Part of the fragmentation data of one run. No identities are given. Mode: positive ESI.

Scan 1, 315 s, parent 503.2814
strong (>30%): 253.141 311.183 503.280
medium (5-30%): 181.083 195.099 239.125 369.226 371.208 429.246 443.298

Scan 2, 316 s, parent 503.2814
strong (>30%): 195.007 253.070 311.127 369.206 371.200 429.275 443.300
medium (5-30%): 181.038 239.080 313.180

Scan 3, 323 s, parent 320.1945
strong (>30%): 302.160 303.204
medium (5-30%): 97.041 123.016 125.084 237.152 245.057 246.141 264.082 285.221

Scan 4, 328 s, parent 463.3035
strong (>30%): 171.192 387.237 405.262 445.359 446.286
medium (5-30%): 172.102 369.126 377.991 403.248 454.953

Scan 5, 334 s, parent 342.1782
strong (>30%): 310.103 324.155 325.262
medium (5-30%): 90.997 92.053 220.060 282.133 283.160 297.208 307.213

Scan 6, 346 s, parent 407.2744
strong (>30%): 116.107 292.204 304.168 305.169 323.179 344.199
medium (5-30%): 164.921 304.202 322.176 349.197

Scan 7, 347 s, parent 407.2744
strong (>30%): 304.168 305.226 389.244 390.327
medium (5-30%): 292.256 320.199 347.262 349.284 362.217 372.327

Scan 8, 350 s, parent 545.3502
strong (>30%): 253.229 295.241 353.323 369.214 429.380 471.281 485.519 527.214 527.868 528.612

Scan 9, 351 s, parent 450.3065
strong (>30%): 392.213 432.305
medium (5-30%): 292.270 365.237 374.346 393.011 394.161 433.190 441.685
weak (<5%): 442.399

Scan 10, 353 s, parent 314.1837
strong (>30%): 240.194 254.262 279.187 297.260
medium (5-30%): 197.164 198.115 216.140 239.183 269.250 278.239

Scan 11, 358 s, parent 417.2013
strong (>30%): 297.272 357.265 359.194 385.332 399.322 400.195
medium (5-30%): 305.132 372.225 373.166 408.894

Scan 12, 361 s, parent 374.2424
strong (>30%): 319.085
medium (5-30%): 291.215 292.174 329.267 356.215 357.274
weak (<5%): 263.078 290.250 300.268 311.206

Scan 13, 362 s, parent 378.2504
strong (>30%): 292.202 360.229
medium (5-30%): 277.156 332.234
weak (<5%): 276.172 286.156 304.203

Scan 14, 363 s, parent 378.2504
strong (>30%): 292.244 360.265
medium (5-30%): 361.238
weak (<5%): 239.223 332.256

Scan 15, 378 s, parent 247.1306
strong (>30%): 149.031 201.075 219.124 229.134
medium (5-30%): 125.019 135.089 173.077 187.061 189.089 205.251

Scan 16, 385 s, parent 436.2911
strong (>30%): 373.222 378.272 418.304
medium (5-30%): 292.211 372.316 376.135 377.149 391.337 392.243 419.294

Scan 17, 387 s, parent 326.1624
strong (>30%): 219.118 243.179 308.193 309.225
medium (5-30%): 266.183 291.151 294.216 298.269 307.219 311.227

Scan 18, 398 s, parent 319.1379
strong (>30%): 263.047
medium (5-30%): 218.103 275.173
weak (<5%): 149.059 219.112

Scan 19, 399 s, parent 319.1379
strong (>30%): 262.991 273.018
medium (5-30%): 258.998 261.241 275.194 301.169 302.246
weak (<5%): 263.960 277.087 300.299

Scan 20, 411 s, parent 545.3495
strong (>30%): 295.322 353.405 369.346 413.415 425.374 429.329 471.473 485.407 527.375 528.219

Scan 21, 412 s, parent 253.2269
strong (>30%): 235.122
medium (5-30%): 111.079 193.010 195.094 197.106 207.123 211.093 217.097 225.143 236.117

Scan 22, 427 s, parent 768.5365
strong (>30%): 393.402 485.336 670.604 750.620
medium (5-30%): 376.332 465.294 627.722 708.110 737.740 751.644

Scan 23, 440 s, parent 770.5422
strong (>30%): 394.267 395.341 563.623 735.491 753.315
medium (5-30%): 531.355 711.163 713.154 727.426 752.292

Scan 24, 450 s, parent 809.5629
strong (>30%): 434.185
medium (5-30%): 207.994 432.432 433.301 603.726 625.621 712.760 723.625 791.313 792.428

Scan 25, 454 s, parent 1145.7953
strong (>30%): 842.216 861.635 905.106 1000.620 1084.062 1097.123 1105.970 1109.884 1131.456 1134.398

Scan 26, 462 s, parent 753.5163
strong (>30%): 376.260 377.263 378.266
weak (<5%): 107.886 175.172 472.887 499.471 599.147 601.319 708.560

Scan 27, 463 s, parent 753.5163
strong (>30%): 376.265 377.257 378.237

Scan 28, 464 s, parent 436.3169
strong (>30%): 376.265 377.288 378.317
medium (5-30%): 391.330 418.389 419.332
weak (<5%): 323.079 336.317 380.217 427.927

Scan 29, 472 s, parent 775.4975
strong (>30%): 398.242 399.245 400.248

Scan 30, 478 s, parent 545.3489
strong (>30%): 170.063 376.328 485.296 527.268
medium (5-30%): 297.215 413.390 429.418 487.125 502.161 528.384

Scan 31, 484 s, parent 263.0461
strong (>30%): 245.157
medium (5-30%): 141.025 149.043 189.137 203.124 217.236 230.127 231.132
weak (<5%): 205.157 207.192

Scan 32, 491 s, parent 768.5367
strong (>30%): 376.316 393.433 751.653
medium (5-30%): 263.262 295.128 502.204 727.383 750.690
weak (<5%): 391.344 530.646

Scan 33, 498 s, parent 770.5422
strong (>30%): 376.354 377.393 531.475 653.187 708.326 753.072
medium (5-30%): 563.516 672.855 685.344 692.988

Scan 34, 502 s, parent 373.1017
strong (>30%): 313.121 355.303 356.224 357.098
medium (5-30%): 251.240 297.308 315.291 317.253 329.172 345.170

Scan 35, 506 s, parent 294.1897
strong (>30%): 277.240
medium (5-30%): 209.128 210.110 259.282 276.261
weak (<5%): 156.089 168.186 241.248 275.236

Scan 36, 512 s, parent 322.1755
strong (>30%): 304.280 305.300
medium (5-30%): 172.191 238.141 248.124 259.104 262.152 264.309 265.233 276.168

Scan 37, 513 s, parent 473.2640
strong (>30%): 374.261 417.308 455.497 456.223
medium (5-30%): 239.141 341.286 355.328 413.399 415.237 441.238

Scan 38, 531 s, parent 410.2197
strong (>30%): 327.128 392.260 393.304
medium (5-30%): 156.002 280.209 309.126 328.278 336.154 374.251 395.371

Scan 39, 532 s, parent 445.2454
strong (>30%): 429.098
medium (5-30%): 387.294 427.255 428.300
weak (<5%): 253.222 341.018 385.177 389.269 401.105 402.665

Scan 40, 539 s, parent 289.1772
strong (>30%): 271.129
medium (5-30%): 106.066 149.016 227.222 229.101 231.166 233.089 243.221 253.166 261.247

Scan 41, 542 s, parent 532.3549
strong (>30%): 375.173 431.235
medium (5-30%): 487.298
weak (<5%): 319.109

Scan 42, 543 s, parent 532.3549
strong (>30%): 487.343
medium (5-30%): 431.306
weak (<5%): 514.350 515.391

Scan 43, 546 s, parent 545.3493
strong (>30%): 471.407 485.292 487.312 527.396
medium (5-30%): 170.105 297.193 413.318 469.329 509.616 528.311

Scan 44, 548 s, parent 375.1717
strong (>30%): 319.110 375.173
medium (5-30%): 263.047

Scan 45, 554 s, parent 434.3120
strong (>30%): 244.998 376.261
medium (5-30%): 98.984 147.117 321.031 333.142 350.244 377.093 378.096 416.294

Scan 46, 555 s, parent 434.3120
strong (>30%): 376.397 378.252 416.299
medium (5-30%): 280.232 321.165 322.963 349.065 377.371 389.361 417.387

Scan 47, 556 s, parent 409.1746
strong (>30%): 391.313 392.369 394.310
medium (5-30%): 140.085 327.242 336.298 349.332 353.128 390.290 393.250

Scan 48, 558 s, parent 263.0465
strong (>30%): 141.005 217.066 245.171
medium (5-30%): 135.032 149.082 163.107 177.140 205.066 207.094 244.256

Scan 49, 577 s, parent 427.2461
strong (>30%): 269.174 410.267
medium (5-30%): 255.173 287.294 297.260 315.197 353.328 367.354 409.169 418.753

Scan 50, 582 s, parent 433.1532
strong (>30%): 279.105 321.055 377.143
medium (5-30%): 215.096 223.021 244.960 335.191
weak (<5%): 158.988 376.304 388.274

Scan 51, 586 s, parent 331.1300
strong (>30%): 174.985 231.083 275.099 313.243
medium (5-30%): 83.068 149.032 209.168 227.087 271.250 273.195

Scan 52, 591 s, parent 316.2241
strong (>30%): 298.209
medium (5-30%): 246.167 257.003 280.264 281.220 299.232
weak (<5%): 136.049 254.197 258.132 279.300

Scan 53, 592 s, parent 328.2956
strong (>30%): 105.033 149.060 150.063 249.092 250.095
medium (5-30%): 91.054 106.037 171.043 172.048 226.885

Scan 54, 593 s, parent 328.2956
strong (>30%): 149.029 150.008 250.074 292.164 310.221 311.259
medium (5-30%): 251.036 252.025 253.008 282.315

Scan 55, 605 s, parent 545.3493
strong (>30%): 321.110 323.106 446.157 510.281 511.271
medium (5-30%): 100.903 167.993 270.233 385.089 413.334

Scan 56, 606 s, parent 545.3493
strong (>30%): 451.348 469.325 485.286 487.376 527.373 528.297
medium (5-30%): 300.685 446.379 497.015 509.439

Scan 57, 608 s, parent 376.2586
strong (>30%): 293.203 320.170 358.289
medium (5-30%): 302.220 319.181 359.244
weak (<5%): 209.093 292.224 294.256 306.241

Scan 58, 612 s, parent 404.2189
strong (>30%): 233.144 376.372 386.232 387.266
medium (5-30%): 154.143 326.230 332.217 341.107 345.228 349.096

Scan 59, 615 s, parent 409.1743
strong (>30%): 391.287 392.307
medium (5-30%): 321.269 335.365 349.231 351.089 367.218 373.335 374.400 390.364

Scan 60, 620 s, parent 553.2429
strong (>30%): 493.341 495.288 535.247 536.106
medium (5-30%): 351.203 393.367 394.392 421.360 468.393 494.147

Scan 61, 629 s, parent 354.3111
strong (>30%): 103.001 175.070
medium (5-30%): 336.385 337.378
weak (<5%): 267.045 294.211 296.316 316.334

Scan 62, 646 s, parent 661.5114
strong (>30%): 522.441 643.585
medium (5-30%): 474.440 549.521
weak (<5%): 587.466 614.631

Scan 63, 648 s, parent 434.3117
strong (>30%): 321.009 323.042 333.280 350.269 374.425 378.208 416.344 417.339 425.321
medium (5-30%): 392.342

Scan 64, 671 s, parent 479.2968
strong (>30%): 367.351 392.393 419.358 421.295 461.283 462.311
medium (5-30%): 361.335 405.414 434.194 443.179

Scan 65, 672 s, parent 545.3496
strong (>30%): 485.252 487.293 527.323 528.472
medium (5-30%): 249.905 351.316 375.351 386.980 469.484 515.451

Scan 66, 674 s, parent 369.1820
strong (>30%): 313.136
medium (5-30%): 309.237 351.230
weak (<5%): 227.011 239.169 311.173 327.276 333.289 337.334 352.278

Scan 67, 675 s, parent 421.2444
strong (>30%): 319.170 376.285
medium (5-30%): 337.192 375.375 403.375
weak (<5%): 309.199 320.207 361.201 363.228 404.370

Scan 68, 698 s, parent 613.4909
strong (>30%): 318.230 356.972 358.090 528.253 553.010 568.450 570.250 577.639 595.358 596.420

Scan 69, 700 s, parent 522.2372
strong (>30%): 449.118 504.536 505.305
medium (5-30%): 337.396 408.653 448.362 462.094 466.247 503.715 513.484

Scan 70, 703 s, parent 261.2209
strong (>30%): 243.206
medium (5-30%): 121.027 135.038 149.079 161.078 163.112 173.060 177.127 187.128 233.175

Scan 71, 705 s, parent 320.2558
strong (>30%): 302.123 303.228
medium (5-30%): 218.145 234.845 260.246 264.171 274.240 278.121 288.246 292.260

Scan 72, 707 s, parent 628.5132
strong (>30%): 516.416
medium (5-30%): 139.997 474.425 489.392 515.435 517.389
weak (<5%): 377.261 490.423 611.441

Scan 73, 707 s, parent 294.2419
strong (>30%): 107.085 151.112 277.216 294.241
medium (5-30%): 109.101 135.117 152.107 161.133 170.118 259.206

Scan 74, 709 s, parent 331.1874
strong (>30%): 271.195 275.158 313.223
medium (5-30%): 149.015 209.143 252.903 273.209 285.307 303.374 314.254

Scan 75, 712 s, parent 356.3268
strong (>30%): 103.074 145.033 147.933 149.060 150.064 177.091 178.093 234.120 286.009 318.240

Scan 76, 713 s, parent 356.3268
strong (>30%): 318.248 338.306 339.247
medium (5-30%): 177.124 233.066 234.143 256.157 268.058 296.342 300.150

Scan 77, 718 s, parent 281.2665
strong (>30%): 246.227 264.249
medium (5-30%): 245.240 263.265
weak (<5%): 123.080 166.141 180.192 185.151 211.236

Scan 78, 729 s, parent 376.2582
strong (>30%): 292.190 293.191 319.127 320.114 358.284
medium (5-30%): 294.291 302.159 306.069 359.213
weak (<5%): 303.260

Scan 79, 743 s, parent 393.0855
strong (>30%): 308.287 337.045 374.290 375.283 376.302
medium (5-30%): 290.299 307.267 309.238
weak (<5%): 306.300 333.206

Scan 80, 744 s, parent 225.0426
strong (>30%): 122.994 179.134 207.074 208.961
medium (5-30%): 104.953 110.992 151.097 189.084 208.097 210.993

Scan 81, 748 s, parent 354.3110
strong (>30%): 103.075 318.240
medium (5-30%): 119.070
weak (<5%): 163.133 175.132 354.308

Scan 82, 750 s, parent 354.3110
strong (>30%): 102.976 175.083 318.253 336.281 337.341
medium (5-30%): 233.113 267.039 285.136 295.279 296.277

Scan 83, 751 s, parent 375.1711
strong (>30%): 319.109 375.172
medium (5-30%): 263.047

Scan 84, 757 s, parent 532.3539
strong (>30%): 487.324
medium (5-30%): 431.219 515.352
weak (<5%): 486.355

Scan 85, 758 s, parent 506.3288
strong (>30%): 376.175 377.179 433.241
medium (5-30%): 320.113 321.113 375.172 432.239 489.304
weak (<5%): 100.112 402.444

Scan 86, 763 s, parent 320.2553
strong (>30%): 264.074
medium (5-30%): 263.084 302.299
weak (<5%): 222.170 265.133 303.247

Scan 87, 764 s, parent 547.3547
strong (>30%): 362.355 487.399
medium (5-30%): 449.237 471.420 488.532 489.577 503.557 528.804 529.496 530.456

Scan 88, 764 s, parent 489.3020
strong (>30%): 376.175 377.178 433.241
medium (5-30%): 320.113 321.115 375.171 432.238

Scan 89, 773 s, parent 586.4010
strong (>30%): 194.971 487.359 526.416 528.957 568.436 569.452
medium (5-30%): 219.189 387.375 488.341 545.311

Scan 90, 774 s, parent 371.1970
strong (>30%): 315.137
medium (5-30%): 268.311 325.229 329.122 353.219 355.144
weak (<5%): 195.050 259.212 295.011 311.217

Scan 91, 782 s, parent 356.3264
strong (>30%): 149.060 233.117 234.120 318.241
medium (5-30%): 150.063 201.821 310.188 338.301

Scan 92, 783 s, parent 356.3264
strong (>30%): 233.079 234.147 318.264 338.288
medium (5-30%): 227.098 256.192 296.264 300.160 310.232 339.181

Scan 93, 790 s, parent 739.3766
strong (>30%): 545.448
medium (5-30%): 195.066 253.208 531.499 573.775 641.589 665.527 680.159 696.598 721.598

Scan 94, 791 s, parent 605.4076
strong (>30%): 547.432
medium (5-30%): 265.301 509.431 546.494
weak (<5%): 545.445 548.076 587.378 588.461

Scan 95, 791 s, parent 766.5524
strong (>30%): 319.110 375.173
medium (5-30%): 431.235
weak (<5%): 263.047

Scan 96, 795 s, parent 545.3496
strong (>30%): 185.913 213.188 283.179 369.358 436.519 442.381 489.270 517.420 527.578 534.417

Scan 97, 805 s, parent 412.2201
strong (>30%): 355.150 356.158 412.221
medium (5-30%): 313.153
weak (<5%): 257.089 328.164 369.215

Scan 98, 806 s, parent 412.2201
strong (>30%): 355.246 356.227
medium (5-30%): 313.208 357.227 369.299
weak (<5%): 394.372 395.360

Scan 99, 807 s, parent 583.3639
strong (>30%): 523.444 525.320 565.473 566.448
medium (5-30%): 345.111 468.406 482.337 520.595 543.335 548.693

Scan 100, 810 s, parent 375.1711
strong (>30%): 263.047 319.110 375.173

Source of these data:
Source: Homo sapiens
Mass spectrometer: LTQ Orbitrap Velos
Time: 7 hours
Treatment: MERS-CoV delta16 mutant infection
Method: lipidomics, positive mode
Material: Calu-3 2B4 cells
Title: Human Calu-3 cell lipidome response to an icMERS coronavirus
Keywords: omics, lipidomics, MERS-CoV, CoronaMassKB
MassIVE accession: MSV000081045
